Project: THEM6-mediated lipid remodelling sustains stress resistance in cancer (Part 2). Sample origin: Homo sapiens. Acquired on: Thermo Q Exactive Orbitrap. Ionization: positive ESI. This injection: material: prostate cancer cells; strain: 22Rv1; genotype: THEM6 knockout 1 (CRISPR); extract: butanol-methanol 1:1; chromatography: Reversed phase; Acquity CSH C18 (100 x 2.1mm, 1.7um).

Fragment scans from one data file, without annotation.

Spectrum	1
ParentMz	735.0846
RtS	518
m/z	intensità
184.0733	999
185.0768	46

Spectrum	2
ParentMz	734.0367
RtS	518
m/z	intensità
184.0733	999

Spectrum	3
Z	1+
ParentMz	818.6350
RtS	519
m/z	intensità
184.0733	999
633.5735	95
760.5875	91

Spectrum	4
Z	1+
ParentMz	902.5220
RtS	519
m/z	intensità
86.0962	101
120.0572	79
146.9816	440
189.8439	102
241.9970	82
409.8476	95
425.8373	94
430.5060	100
518.4578	89
549.8902	97
564.6547	99
599.4962	172
723.4896	369
782.5703	999

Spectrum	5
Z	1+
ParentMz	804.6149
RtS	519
m/z	intensità
170.0640	41
184.0731	999
188.0843	42
227.8382	39
232.0506	40
426.8101	43
440.1248	44
563.0791	49
773.1223	49

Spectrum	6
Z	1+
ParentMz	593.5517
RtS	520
m/z	intensità
59.0607	186
71.0855	147
81.0699	102
82.9772	93
83.0855	147
106.8796	95
115.0753	100
251.1847	133
535.8033	107
593.5497	999

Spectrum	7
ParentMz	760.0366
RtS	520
m/z	intensità
184.0732	999

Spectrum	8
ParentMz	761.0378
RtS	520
m/z	intensità
184.0732	999
185.0768	30

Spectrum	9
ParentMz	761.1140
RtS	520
m/z	intensità
184.0733	999
185.0767	45

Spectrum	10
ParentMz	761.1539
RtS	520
m/z	intensità
184.0733	999
185.0768	61

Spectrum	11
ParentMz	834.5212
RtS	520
m/z	intensità
90.8674	54
140.1446	57
184.0731	771
195.7784	53
388.7473	60
411.7473	69
747.4928	999
834.5240	134

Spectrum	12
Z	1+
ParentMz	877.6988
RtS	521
m/z	intensità
88.1122	75
184.0732	999
188.8742	43
554.2971	44
554.7158	46
605.5557	46
760.5790	92

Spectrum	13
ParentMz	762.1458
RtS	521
m/z	intensità
184.0733	999
185.0768	155

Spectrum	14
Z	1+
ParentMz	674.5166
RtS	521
m/z	intensità
90.1159	108
311.2585	999
471.6904	150
618.0820	136

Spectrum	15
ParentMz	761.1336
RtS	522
m/z	intensità
184.0733	999
185.0768	50

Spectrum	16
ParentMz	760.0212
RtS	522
m/z	intensità
184.0734	999

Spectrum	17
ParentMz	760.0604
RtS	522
m/z	intensità
184.0733	999

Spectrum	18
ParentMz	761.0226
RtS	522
m/z	intensità
184.0734	999

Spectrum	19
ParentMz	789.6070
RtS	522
m/z	intensità
83.0856	32
95.0856	50
97.1012	33
109.1013	32
184.0733	260
185.0768	107
186.0775	53
265.2523	53
352.2845	39
605.5504	999

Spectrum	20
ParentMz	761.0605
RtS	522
m/z	intensità
184.0732	999
185.0766	33

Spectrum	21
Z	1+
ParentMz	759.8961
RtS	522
m/z	intensità
184.0733	999

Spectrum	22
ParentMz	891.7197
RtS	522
m/z	intensità
95.0854	47
109.1011	33
184.0733	999
631.5658	642
760.5897	160

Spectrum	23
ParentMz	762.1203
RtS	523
m/z	intensità
184.0733	999
185.0768	168

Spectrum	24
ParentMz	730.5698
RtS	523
m/z	intensità
184.0734	999
589.5189	460

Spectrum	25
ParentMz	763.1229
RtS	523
m/z	intensità
184.0734	999
185.0769	269
186.0777	120

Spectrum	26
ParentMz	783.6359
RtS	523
m/z	intensità
86.0965	294
87.0999	47
146.9818	999
147.9851	58
184.0733	430
578.5220	227
599.5009	134
600.5046	889
723.4979	43
724.4964	541

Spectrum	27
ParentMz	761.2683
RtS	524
m/z	intensità
184.0733	999
185.0769	61

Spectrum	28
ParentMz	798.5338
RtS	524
m/z	intensità
86.0964	75
162.9556	101
184.0734	999
739.4659	61

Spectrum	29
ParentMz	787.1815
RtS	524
m/z	intensità
184.0733	999
185.0768	50

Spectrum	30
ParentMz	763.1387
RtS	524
m/z	intensità
184.0733	999
185.0768	259
186.0777	127

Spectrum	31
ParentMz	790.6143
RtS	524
m/z	intensità
81.0699	34
83.0855	37
95.0855	55
97.1012	39
109.1013	38
184.0733	80
185.0769	33
186.0779	37
265.2524	47
267.2679	31
352.2844	33
605.5504	999
606.5529	37

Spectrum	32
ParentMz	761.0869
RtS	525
m/z	intensità
184.0733	999

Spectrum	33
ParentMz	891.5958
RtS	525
m/z	intensità
184.0733	999
631.5641	235
760.5790	129
784.5365	31
816.7694	34

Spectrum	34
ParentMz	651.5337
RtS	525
m/z	intensità
54.9780	232
58.9851	214
67.0544	231
79.0541	238
93.0698	243
125.1141	228
400.0627	306
462.0814	272
600.8571	332
651.5351	999

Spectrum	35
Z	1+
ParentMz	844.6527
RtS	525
m/z	intensità
184.0733	999
786.6006	174

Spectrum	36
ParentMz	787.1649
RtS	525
m/z	intensità
184.0733	999
185.0768	48

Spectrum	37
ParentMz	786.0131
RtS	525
m/z	intensità
184.0733	999

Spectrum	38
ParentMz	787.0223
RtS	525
m/z	intensità
184.0732	999
185.0767	33

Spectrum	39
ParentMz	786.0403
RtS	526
m/z	intensità
184.0732	999

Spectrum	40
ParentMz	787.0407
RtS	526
m/z	intensità
184.0733	999
185.0768	39

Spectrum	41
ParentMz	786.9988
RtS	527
m/z	intensità
184.0731	999
185.0766	31

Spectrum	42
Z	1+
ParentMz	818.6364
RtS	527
m/z	intensità
184.0733	999
633.5713	82
677.5496	136
760.5867	154

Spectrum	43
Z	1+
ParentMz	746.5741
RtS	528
m/z	intensità
184.0733	999

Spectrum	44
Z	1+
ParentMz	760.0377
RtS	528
m/z	intensità
184.0733	999

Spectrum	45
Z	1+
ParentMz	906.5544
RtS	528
m/z	intensità
86.0966	118
94.8675	47
103.9891	60
146.9817	585
239.1172	74
510.2013	72
603.5276	213
625.5166	785
749.5087	654
808.5846	999
809.5984	74

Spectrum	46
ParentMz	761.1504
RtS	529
m/z	intensità
184.0733	999
185.0768	48

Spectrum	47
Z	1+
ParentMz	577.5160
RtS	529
m/z	intensità
57.0703	98
81.0699	150
88.8891	82
95.0856	105
214.1631	98
306.2820	101
577.5202	999

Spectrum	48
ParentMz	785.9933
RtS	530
m/z	intensità
184.0733	999

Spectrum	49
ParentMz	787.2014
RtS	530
m/z	intensità
184.0733	999
185.0768	56

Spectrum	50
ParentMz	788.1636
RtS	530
m/z	intensità
184.0733	999
185.0768	156

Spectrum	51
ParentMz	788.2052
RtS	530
m/z	intensità
184.0732	999
185.0767	157

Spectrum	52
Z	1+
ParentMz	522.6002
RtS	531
m/z	intensità
151.1306	18
265.2718	32
266.2742	20
295.7513	17
365.4321	18
522.5972	999

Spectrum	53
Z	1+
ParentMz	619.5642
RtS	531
m/z	intensità
71.0858	67
81.0699	75
92.0174	65
95.0856	130
97.1012	79
100.0327	67
107.9984	70
109.1013	86
156.8113	69
159.1198	68
619.5646	999

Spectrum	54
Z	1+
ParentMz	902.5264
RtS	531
m/z	intensità
86.0961	190
146.9810	638
159.9209	214
178.1603	199
247.9711	237
253.2059	270
393.2468	253
450.0756	247
549.6359	231
583.2415	217
599.5010	486
723.4897	397
758.6605	270
782.5632	999

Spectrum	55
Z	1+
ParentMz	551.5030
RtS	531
m/z	intensità
57.0702	124
77.9230	112
81.0697	107
83.0857	115
90.0760	122
95.0856	162
96.0448	109
123.1162	145
136.0977	119
178.0042	136
518.8950	142
551.4993	999

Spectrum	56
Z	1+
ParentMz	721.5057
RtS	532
m/z	intensità
59.0607	999
184.0733	865
185.0764	98
580.5301	44

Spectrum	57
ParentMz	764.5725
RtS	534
m/z	intensità
60.0811	42
102.1278	999
184.0734	430
185.0771	64
186.0777	74

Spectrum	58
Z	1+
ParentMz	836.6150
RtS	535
m/z	intensità
184.0733	999

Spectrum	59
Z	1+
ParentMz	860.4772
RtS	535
m/z	intensità
343.0758	32
762.5010	999

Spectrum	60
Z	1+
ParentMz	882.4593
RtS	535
m/z	intensità
64.0244	41
246.8978	47
433.0497	48
539.3204	52
657.2448	49
762.4990	999
849.3380	55

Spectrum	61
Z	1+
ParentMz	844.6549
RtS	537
m/z	intensità
121.9453	33
149.9765	34
184.0733	999
213.0349	33
786.5924	159

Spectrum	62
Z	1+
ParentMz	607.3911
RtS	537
m/z	intensità
114.9640	68
147.9965	74
238.1219	94
322.2325	76
456.5528	96
495.2685	999
551.3253	358

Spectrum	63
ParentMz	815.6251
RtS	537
m/z	intensità
184.0733	999
185.0766	396
186.0775	272
198.1342	34
631.5623	116
678.7263	31
707.0138	31

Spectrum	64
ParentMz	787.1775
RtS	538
m/z	intensità
184.0734	999
185.0768	48

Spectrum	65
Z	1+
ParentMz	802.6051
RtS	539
m/z	intensità
59.0608	718
108.9874	80
297.3631	70
310.0618	92
388.7097	82
434.4747	86
508.0850	83
603.5367	999
725.9624	80

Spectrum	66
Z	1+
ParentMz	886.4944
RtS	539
m/z	intensità
83.9127	50
90.9794	70
186.9323	73
235.8199	62
241.1854	58
323.3427	61
388.0205	69
541.2531	77
671.4554	59
788.5164	999

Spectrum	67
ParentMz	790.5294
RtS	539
m/z	intensità
95.0858	47
120.9662	261
164.0084	658
184.0733	999
185.0766	384
186.0782	326
232.8096	40
341.3031	41
605.5501	604
627.5367	209
649.5169	970
667.5309	35
747.4908	311
790.5293	309

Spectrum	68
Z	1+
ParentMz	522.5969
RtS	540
m/z	intensità
54.4997	27
61.8032	35
70.1463	28
74.1434	28
109.7379	32
111.8243	32
125.3415	28
126.7794	32
158.7625	29
184.3546	34
200.9012	30
318.9754	33
522.5968	999

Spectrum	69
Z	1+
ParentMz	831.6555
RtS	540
m/z	intensità
72.0062	72
76.0641	70
87.9083	78
88.1122	439
103.8906	68
184.0737	111
191.8765	83
543.3822	84
565.0988	81
603.5339	999
610.5466	73
779.1592	81
792.8799	84

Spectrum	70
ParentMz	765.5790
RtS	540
m/z	intensità
60.0810	38
102.1278	999
103.1307	131
164.0081	196
184.0736	97
625.5165	113

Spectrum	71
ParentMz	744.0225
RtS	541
m/z	intensità
95.0855	41
265.2524	82
603.5346	999

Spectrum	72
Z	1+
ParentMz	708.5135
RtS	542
m/z	intensità
78.9069	74
184.0731	94
185.0805	84
495.2615	580
511.8416	93
551.3300	966
607.3903	999
663.4500	708

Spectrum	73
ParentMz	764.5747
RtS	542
m/z	intensità
60.0811	35
102.1278	999
184.0737	70

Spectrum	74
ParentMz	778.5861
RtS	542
m/z	intensità
116.1435	999
184.0733	164
185.0772	55
186.0784	50

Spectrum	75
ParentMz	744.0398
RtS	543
m/z	intensità
81.0699	33
83.0855	34
95.0855	44
265.2524	89
603.5347	999

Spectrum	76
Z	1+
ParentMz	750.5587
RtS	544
m/z	intensità
88.1122	999
184.0733	103

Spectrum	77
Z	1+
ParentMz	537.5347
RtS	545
m/z	intensità
165.8307	46
214.8892	72
281.2935	521
282.2789	999
299.3058	698
364.0406	45
487.1425	48
520.7607	57
537.5323	244

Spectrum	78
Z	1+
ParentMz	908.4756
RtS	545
m/z	intensità
216.7901	31
391.7733	35
541.8271	39
624.5027	37
648.6413	40
788.5157	999
908.4738	47

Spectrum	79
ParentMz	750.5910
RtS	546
m/z	intensità
88.1121	999
184.0732	83

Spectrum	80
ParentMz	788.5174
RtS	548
m/z	intensità
184.0733	999
185.0769	217
186.0777	55

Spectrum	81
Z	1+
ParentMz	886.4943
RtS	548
m/z	intensità
87.9719	46
132.1288	48
182.8097	51
468.9203	48
545.2988	63
788.5159	999

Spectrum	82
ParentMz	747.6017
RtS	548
m/z	intensità
184.0734	999
185.0770	169
186.0778	118
606.5443	101

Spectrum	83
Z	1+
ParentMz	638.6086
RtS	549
m/z	intensità
102.1286	113
217.8835	117
283.2626	954
311.2943	999
638.6041	865

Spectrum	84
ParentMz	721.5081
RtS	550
m/z	intensità
59.0608	80
184.0735	999
185.0769	120

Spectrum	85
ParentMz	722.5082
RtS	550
m/z	intensità
59.0607	153
184.0733	999
185.0769	236
186.0778	103

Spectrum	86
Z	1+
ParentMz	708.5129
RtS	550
m/z	intensità
64.9423	53
86.0158	58
107.0940	59
109.1216	66
140.0240	70
417.2007	76
495.2659	448
551.3292	999
607.3923	964
663.4540	665

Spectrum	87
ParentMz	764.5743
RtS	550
m/z	intensità
102.1278	999
184.0734	508
185.0767	137

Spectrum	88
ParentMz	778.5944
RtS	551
m/z	intensità
116.1435	999
184.0733	215
185.0770	113
385.2708	45
386.2770	105
387.2794	94
389.3035	125
393.2943	34

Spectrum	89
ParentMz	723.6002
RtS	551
m/z	intensità
59.0607	171
184.0734	999
185.0771	400
186.0771	255
189.9683	33
495.2610	47
551.3267	100
607.3898	103
663.4424	33
723.6044	46

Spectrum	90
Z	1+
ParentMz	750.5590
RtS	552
m/z	intensità
88.1121	999
184.0738	32

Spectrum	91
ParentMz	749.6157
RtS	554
m/z	intensità
88.1122	348
184.0733	999
185.0772	339
186.0774	271
313.2741	119
314.2780	67
552.5092	36
